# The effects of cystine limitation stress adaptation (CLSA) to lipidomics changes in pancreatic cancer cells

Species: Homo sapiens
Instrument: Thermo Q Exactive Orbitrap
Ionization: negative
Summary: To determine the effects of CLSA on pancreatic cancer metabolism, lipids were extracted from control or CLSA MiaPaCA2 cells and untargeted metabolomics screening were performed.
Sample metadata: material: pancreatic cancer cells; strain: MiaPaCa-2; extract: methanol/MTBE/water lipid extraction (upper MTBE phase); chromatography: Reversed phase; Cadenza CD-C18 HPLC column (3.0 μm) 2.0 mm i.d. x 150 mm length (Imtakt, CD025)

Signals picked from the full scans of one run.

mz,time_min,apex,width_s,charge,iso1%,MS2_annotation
714.5120,18.83,5.1e7,12,1,45,
836.5877,18.83,2.3e7,10,1,51,
834.5335,18.83,2.0e7,10,1,51,C46H78NO10P [M-H]-
840.5825,18.83,8.8e5,10,1,32,
837.5507,18.83,8.2e5,14,-,-,
878.5975,18.86,1.2e6,18,1,55,C48H84NO8P [M+HCOO]-
173.0464,18.86,6.5e5,18,-,-,
688.4966,18.91,3.9e7,9,1,40,
772.5343,18.91,1.6e7,9,1,47,
662.4791,18.91,2.9e6,11,1,50,PE 30:0; C35H70NO8P [M-H]-
744.5668,18.94,5.1e7,10,1,46,C40H77NO8 [M+HCOO]-
852.5830,18.94,2.0e6,12,1,72,
761.5592,18.94,1.5e6,7,-,-,
710.5172,18.94,1.2e6,9,-,-,
736.5326,18.94,1.1e6,12,1,64,
698.5550,18.94,9.6e5,7,-,-,
157.0515,18.94,6.9e5,26,-,-,
746.5166,18.98,8.0e7,9,1,49,
568.4963,18.98,4.5e6,9,1,36,C34H66NO5-
814.5059,18.98,6.5e5,9,-,-,
854.5983,19.03,1.7e7,13,1,48,C46H84NO8P [M+HCOO]-
810.5704,19.03,1.1e7,11,1,47,
235.9266,19.03,7.5e5,16,-,-,
899.5717,19.03,6.4e5,12,-,-,
866.5980,19.06,1.4e6,14,1,69,
740.5272,19.10,3.6e7,13,1,49,
861.5564,19.10,3.2e7,13,1,49,
828.5807,19.10,2.7e7,13,-,-,
830.5870,19.10,3.8e6,13,1,20,
231.9321,19.10,1.6e6,13,-,-,
873.5568,19.10,7.3e5,16,-,-,
786.5700,19.10,7.1e5,13,1,66,
835.5385,19.12,3.9e7,14,1,50,
248.9737,19.12,8.6e5,38,-,-,
185.0828,19.12,7.0e5,28,-,-,
714.5119,19.17,2.2e7,13,1,41,PE 34:2; C39H74NO8P [M-H]-
774.5491,19.17,1.0e7,13,1,62,
713.2934,19.17,1.3e6,13,-,-,
885.5558,19.20,1.4e8,10,1,53,
816.5810,19.20,2.3e7,12,1,49,
